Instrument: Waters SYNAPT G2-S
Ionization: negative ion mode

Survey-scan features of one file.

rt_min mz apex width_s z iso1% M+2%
9.10 878.588 5.9e2 15 - - -
9.12 810.538 2.0e3 5 - - -
9.12 825.402 1.8e3 34 - - -
9.12 491.277 1.7e3 7 - - -
9.12 1072.754 6.2e2 10 - - -
9.12 772.397 5.5e2 14 - - -
9.12 432.119 5.4e2 10 - - -
9.14 361.237 4.6e3 4 - - -
9.14 605.388 3.7e3 10 1 33 -
9.14 631.383 1.7e3 5 - - -
9.14 591.372 1.7e3 10 1 37 -
9.14 502.283 1.4e3 13 - - -
9.14 1050.772 1.4e3 14 - - -
9.14 1006.756 8.8e2 14 1 66 -
9.14 1100.788 8.6e2 15 1 62 -
9.14 1024.758 6.4e2 16 - - -
9.14 752.551 6.3e2 9 - - -
9.14 814.465 6.0e2 20 - - -
9.15 255.233 4.0e3 6 - - -
9.15 583.196 2.9e3 5 - - -
9.15 881.599 2.0e3 5 - - -
9.15 437.290 1.9e3 4 - - -
9.15 797.460 1.9e3 5 - - -
9.15 786.526 1.5e3 43 - - -
9.15 489.276 1.3e3 5 - - -
9.15 711.378 1.2e3 5 - - -
9.15 1048.757 9.2e2 16 1 41 -
9.15 779.490 8.8e2 25 - - -
9.15 779.362 8.5e2 12 - - -
9.15 376.176 7.9e2 17 - - -
9.15 881.427 7.1e2 18 - - -
9.15 831.501 6.2e2 18 - - -
9.15 649.311 5.6e2 28 - - -
9.15 723.337 5.4e2 8 - - -
9.18 551.258 4.1e3 6 - - -
9.18 426.160 2.4e3 6 - - -
9.18 669.324 1.9e3 16 - - -
9.18 607.275 1.7e3 6 - - -
9.18 1076.788 7.3e2 14 - - -
9.18 381.264 7.2e2 8 - - -
9.20 281.248 2.7e3 13 - - -
9.20 371.156 2.5e3 32 - - -
9.20 301.217 2.5e3 3 - - -
9.20 367.215 2.0e3 4 - - -
9.20 309.206 1.6e3 9 - - -
9.20 391.125 1.1e3 17 - - -
9.20 261.115 7.9e2 12 - - -
9.20 820.504 6.4e2 11 - - -
9.20 967.536 5.9e2 10 - - -
9.22 261.186 4.6e3 3 - - -
9.22 179.108 2.4e3 3 - - -
9.22 588.329 1.8e3 11 - - -
9.22 360.190 1.3e3 9 - - -
9.22 1038.776 1.1e3 6 - - -
9.22 1051.778 9.3e2 13 - - -
9.22 737.351 9.1e2 29 - - -
9.22 409.112 7.5e2 9 - - -
9.23 659.340 3.6e3 6 1 35 -
9.23 713.350 2.7e3 34 1 36 -
9.23 769.376 2.3e3 30 - - -
9.23 832.513 2.0e3 5 - - -
9.23 702.353 1.2e3 17 - - -
9.23 787.534 7.8e2 5 - - -
9.23 451.246 6.8e2 5 - - -
9.25 431.117 1.6e3 29 - - -
9.25 827.414 1.1e3 17 - - -
9.25 695.339 9.9e2 35 - - -
9.25 851.492 8.2e2 27 - - -
9.25 819.498 7.6e2 11 - - -
9.25 866.461 6.3e2 15 - - -
9.27 683.340 4.9e3 37 1 38 -
9.27 754.384 4.6e3 26 1 38 -
9.27 475.262 4.5e3 6 - - -
9.27 559.303 3.9e3 5 1 29 -
9.27 883.442 7.6e2 20 - - -
9.27 752.555 5.9e2 19 - - -
9.27 842.503 5.8e2 5 - - -
9.27 637.275 5.2e2 52 - - -
9.29 535.228 4.7e3 4 - - -
9.29 701.351 2.8e3 28 - - -
9.29 531.284 2.7e3 7 - - -
9.29 459.272 2.1e3 6 - - -
9.29 1181.900 1.8e3 4 - - -
9.29 739.366 1.4e3 49 1 47 -
9.29 411.241 1.2e3 7 - - -
9.29 947.492 7.1e2 11 - - -
9.29 793.376 6.8e2 25 - - -
9.29 751.545 6.7e2 11 - - -
9.29 503.297 5.7e2 9 - - -
9.30 512.300 4.5e3 4 - - -
9.30 452.277 3.5e3 6 - - -
9.30 481.299 2.8e3 16 1 29 -
9.30 474.262 2.4e3 6 - - -
9.30 562.314 2.0e3 10 - - -
9.30 341.188 1.2e3 6 - - -
9.30 455.266 9.3e2 4 - - -
9.30 304.236 5.7e2 7 - - -
9.32 715.365 2.9e3 22 1 34 -
9.32 511.267 1.6e3 5 - - -
9.32 309.081 1.6e3 6 - - -
9.32 296.085 1.1e3 12 - - -
9.32 665.305 6.4e2 20 - - -
9.32 859.690 6.2e2 18 - - -
9.34 450.261 2.1e3 5 - - -
9.34 525.303 1.4e3 18 - - -
9.34 780.567 8.8e2 9 - - -
9.34 349.205 6.7e2 9 - - -
9.34 686.357 6.3e2 30 - - -
9.34 601.280 5.5e2 12 - - -
9.37 831.592 4.8e3 102 1 34 -
9.37 771.390 1.8e3 26 1 48 -
9.37 535.301 1.7e3 7 1 57 -
9.37 746.569 1.1e3 32 - - -
9.37 438.267 9.7e2 9 - - -
9.37 654.603 6.8e2 11 - - -
9.37 878.589 6.6e2 14 - - -
9.37 792.483 6.4e2 24 - - -
9.37 780.400 5.7e2 8 - - -
9.38 409.235 5.0e3 6 - - -
9.38 518.249 3.5e3 6 - - -
9.38 433.214 2.6e3 4 - - -
9.38 829.576 1.9e3 46 - - -
9.38 686.330 1.6e3 3 - - -
9.38 655.344 1.4e3 6 - - -
9.38 899.491 8.3e2 63 - - -
9.38 815.508 8.1e2 8 - - -
9.38 881.607 7.1e2 28 - - -
9.38 506.326 6.5e2 9 - - -
9.38 791.487 6.4e2 9 - - -
9.38 659.337 6.3e2 12 - - -
9.38 849.545 5.1e2 10 - - -
9.40 821.407 3.6e3 28 1 46 -
9.40 662.329 2.1e3 5 1 31 -
9.40 766.384 1.5e3 19 - - -
9.40 463.225 1.3e3 5 - - -
9.40 929.477 1.2e3 9 1 41 -
9.40 709.355 1.2e3 23 - - -
9.40 819.516 9.9e2 22 - - -
9.40 903.521 9.5e2 32 - - -
9.40 605.221 8.5e2 37 - - -
9.40 842.461 6.4e2 7 - - -
9.40 671.465 6.1e2 40 - - -
9.40 761.529 5.7e2 6 - - -
9.40 795.393 5.6e2 28 - - -
9.42 877.505 1.6e3 27 - - -
9.42 622.208 8.3e2 5 - - -
9.42 794.411 7.8e2 13 - - -
9.42 152.996 7.0e2 26 - - -
9.42 765.575 6.8e2 56 - - -
9.42 660.256 6.2e2 6 - - -
9.42 612.252 6.0e2 5 - - -
9.42 597.302 5.9e2 10 - - -
9.42 620.424 5.4e2 12 - - -
9.42 838.468 5.1e2 9 - - -
9.42 619.286 4.9e2 7 - - -
9.43 544.264 2.0e3 5 1 32 -
9.43 468.274 1.2e3 9 - - -
9.43 269.212 1.1e3 8 - - -
9.43 872.564 9.4e2 44 - - -
9.43 463.288 7.1e2 20 - - -
9.43 612.327 5.4e2 5 - - -
9.43 898.577 5.3e2 19 - - -
9.45 467.277 3.8e3 10 1 24 -
9.45 874.486 1.4e3 25 - - -
9.45 403.206 1.1e3 7 - - -
9.45 741.381 1.1e3 29 - - -
9.47 293.210 5.0e3 8 - - -
9.47 765.381 2.8e3 20 - - -
9.47 493.262 2.5e3 6 1 32 -
9.47 770.379 1.1e3 31 - - -
9.47 864.566 9.7e2 58 - - -
9.47 901.501 7.6e2 54 - - -
9.47 727.365 6.7e2 15 - - -
9.47 878.509 6.4e2 59 - - -
9.47 820.499 6.2e2 10 - - -
9.47 775.495 6.1e2 41 - - -
9.47 555.322 5.9e2 15 - - -
9.49 653.301 2.8e3 8 1 35 -
9.49 850.486 1.2e3 47 - - -
9.49 925.497 9.2e2 10 - - -
9.49 636.252 6.7e2 12 - - -
9.49 721.361 6.2e2 13 - - -
9.49 948.512 6.1e2 18 - - -
9.49 863.417 5.5e2 15 - - -
9.49 536.299 4.9e2 7 - - -
9.49 922.575 4.9e2 19 - - -
9.50 718.537 3.0e3 63 - - -
9.50 808.395 2.6e3 33 1 65 -
9.50 902.518 1.6e3 22 - - -
9.50 951.519 9.5e2 10 - - -
9.50 596.297 8.5e2 8 - - -
9.50 649.312 7.7e2 18 - - -
9.50 253.217 7.3e2 5 - - -
9.50 952.535 6.7e2 14 - - -
9.50 946.492 5.0e2 8 - - -
9.52 479.285 5.0e3 10 1 32 -
9.52 423.288 3.7e3 60 - - -
9.52 572.299 3.2e3 6 - - -
9.52 857.605 1.7e3 42 - - -
9.52 779.397 1.1e3 48 - - -
